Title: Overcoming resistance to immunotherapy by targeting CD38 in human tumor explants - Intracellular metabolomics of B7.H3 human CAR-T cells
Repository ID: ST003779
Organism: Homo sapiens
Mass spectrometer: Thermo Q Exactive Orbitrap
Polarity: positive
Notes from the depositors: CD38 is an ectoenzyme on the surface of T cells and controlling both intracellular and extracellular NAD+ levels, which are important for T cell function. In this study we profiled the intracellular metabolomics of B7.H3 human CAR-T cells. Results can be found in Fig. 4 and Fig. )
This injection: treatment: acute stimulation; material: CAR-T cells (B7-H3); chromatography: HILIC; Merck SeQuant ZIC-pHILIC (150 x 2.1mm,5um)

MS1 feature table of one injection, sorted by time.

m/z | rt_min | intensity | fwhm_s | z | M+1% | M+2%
194.085 | 7.16 | 1.2e6 | 27 | 1 | 16 | -
187.072 | 7.16 | 8.6e5 | 21 | - | - | -
297.120 | 7.16 | 7.5e5 | 12 | - | - | -
282.084 | 7.16 | 5.4e5 | 10 | - | - | -
203.067 | 7.16 | 4.7e5 | 13 | - | - | -
233.066 | 7.16 | 3.7e5 | 13 | - | - | -
299.119 | 7.16 | 3.5e5 | 10 | - | - | -
294.082 | 7.16 | 3.3e5 | 14 | - | - | -
188.103 | 7.16 | 2.9e5 | 15 | - | - | -
244.094 | 7.18 | 1.1e6 | 19 | - | - | -
325.065 | 7.18 | 8.4e5 | 10 | - | - | -
205.082 | 7.18 | 6.2e5 | 10 | - | - | -
358.198 | 7.18 | 4.2e5 | 9 | - | - | -
76.088 | 7.18 | 3.8e5 | 9 | - | - | -
113.071 | 7.20 | 2.1e6 | 17 | - | - | -
133.061 | 7.20 | 3.2e5 | 15 | - | - | -
165.114 | 7.22 | 1.9e6 | 14 | - | - | -
260.113 | 7.22 | 1.8e6 | 12 | - | - | -
217.082 | 7.22 | 1.7e6 | 10 | - | - | -
233.113 | 7.22 | 9.6e5 | 16 | - | - | -
284.099 | 7.22 | 8.0e5 | 12 | - | - | -
198.043 | 7.22 | 3.1e5 | 12 | - | - | -
291.130 | 7.22 | 3.1e5 | 9 | - | - | -
128.082 | 7.22 | 3.0e5 | 20 | - | - | -
84.045 | 7.24 | 2.0e6 | 14 | - | - | -
103.039 | 7.24 | 1.4e6 | 14 | - | - | -
285.120 | 7.24 | 1.4e6 | 13 | - | - | -
85.029 | 7.24 | 8.3e5 | 14 | - | - | -
152.057 | 7.24 | 7.9e5 | 15 | - | - | -
182.056 | 7.24 | 6.5e5 | 8 | - | - | -
306.082 | 7.24 | 4.3e5 | 14 | - | - | -
224.040 | 7.25 | 5.8e5 | 15 | - | - | -
177.066 | 7.25 | 3.8e5 | 27 | - | - | -
193.109 | 7.25 | 3.6e5 | 63 | - | - | -
121.063 | 7.25 | 3.1e5 | 15 | - | - | -
245.125 | 7.25 | 3.0e5 | 15 | - | - | -
183.077 | 7.27 | 2.2e6 | 24 | 1 | 11 | -
116.065 | 7.27 | 7.7e5 | 13 | - | - | -
128.034 | 7.27 | 7.6e5 | 12 | - | - | -
120.062 | 7.27 | 5.4e5 | 12 | - | - | -
156.102 | 7.29 | 7.3e5 | 19 | - | - | -
158.093 | 7.31 | 1.8e6 | 19 | - | - | -
154.098 | 7.31 | 1.1e6 | 29 | - | - | -
112.087 | 7.31 | 8.5e5 | 23 | - | - | -
73.076 | 7.31 | 6.8e5 | 16 | - | - | -
116.065 | 7.31 | 5.4e5 | 10 | - | - | -
120.069 | 7.31 | 4.8e5 | 16 | - | - | -
333.173 | 7.31 | 4.3e5 | 17 | - | - | -
294.133 | 7.31 | 3.9e5 | 12 | - | - | -
121.088 | 7.33 | 1.8e6 | 13 | - | - | -
112.112 | 7.33 | 3.5e5 | 113 | - | - | -
288.119 | 7.33 | 3.5e5 | 20 | - | - | -
183.040 | 7.33 | 3.0e5 | 20 | - | - | -
161.056 | 7.35 | 7.9e5 | 7 | - | - | -
163.111 | 7.35 | 6.7e5 | 13 | - | - | -
250.119 | 7.35 | 3.1e5 | 36 | - | - | -
157.097 | 7.37 | 5.2e5 | 15 | - | - | -
122.089 | 7.39 | 2.3e6 | 13 | - | - | -
116.075 | 7.39 | 1.7e6 | 13 | 1 | 17 | 48
122.091 | 7.39 | 9.2e5 | 14 | - | - | -
116.076 | 7.39 | 7.4e5 | 14 | - | - | -
122.120 | 7.39 | 6.7e5 | 16 | - | - | -
116.104 | 7.39 | 5.2e5 | 15 | - | - | -
230.086 | 7.39 | 5.1e5 | 35 | - | - | -
116.084 | 7.39 | 3.5e5 | 13 | - | - | -
122.088 | 7.41 | 1.8e6 | 10 | 1 | 14 | -
116.074 | 7.41 | 1.4e6 | 9 | - | - | -
203.139 | 7.41 | 6.3e5 | 13 | - | - | -
122.050 | 7.41 | 3.7e5 | 16 | - | - | -
257.149 | 7.41 | 3.1e5 | 22 | - | - | -
74.072 | 7.41 | 2.9e5 | 12 | - | - | -
208.075 | 7.43 | 9.6e5 | 14 | - | - | -
269.125 | 7.43 | 6.1e5 | 32 | - | - | -
116.078 | 7.43 | 4.0e5 | 13 | - | - | -
193.061 | 7.43 | 3.7e5 | 22 | - | - | -
327.159 | 7.43 | 3.2e5 | 15 | - | - | -
378.140 | 7.45 | 1.1e6 | 10 | - | - | -
372.140 | 7.45 | 9.9e5 | 10 | - | - | -
160.097 | 7.45 | 9.7e5 | 14 | - | - | -
253.046 | 7.45 | 3.0e5 | 13 | - | - | -
378.154 | 7.47 | 9.0e5 | 9 | - | - | -
211.072 | 7.49 | 2.6e6 | 14 | 1 | 9 | -
184.061 | 7.49 | 1.5e6 | 15 | - | - | -
256.082 | 7.51 | 1.6e6 | 6 | - | - | -
269.074 | 7.51 | 8.1e5 | 13 | - | - | -
381.137 | 7.51 | 6.8e5 | 19 | - | - | -
239.067 | 7.51 | 6.2e5 | 13 | - | - | -
113.035 | 7.51 | 4.6e5 | 14 | - | - | -
384.154 | 7.53 | 1.3e6 | 12 | - | - | -
202.071 | 7.53 | 1.2e6 | 19 | - | - | -
278.077 | 7.53 | 8.7e5 | 23 | - | - | -
255.986 | 7.53 | 7.8e5 | 16 | - | - | -
203.067 | 7.53 | 6.7e5 | 15 | - | - | -
295.033 | 7.53 | 6.0e5 | 9 | - | - | -
189.124 | 7.53 | 3.7e5 | 20 | - | - | -
349.040 | 7.53 | 3.0e5 | 12 | - | - | -
382.135 | 7.53 | 3.0e5 | 30 | - | - | -
115.039 | 7.54 | 2.5e6 | 17 | - | - | -
199.072 | 7.54 | 1.5e6 | 15 | - | - | -
122.072 | 7.54 | 7.8e5 | 22 | - | - | -
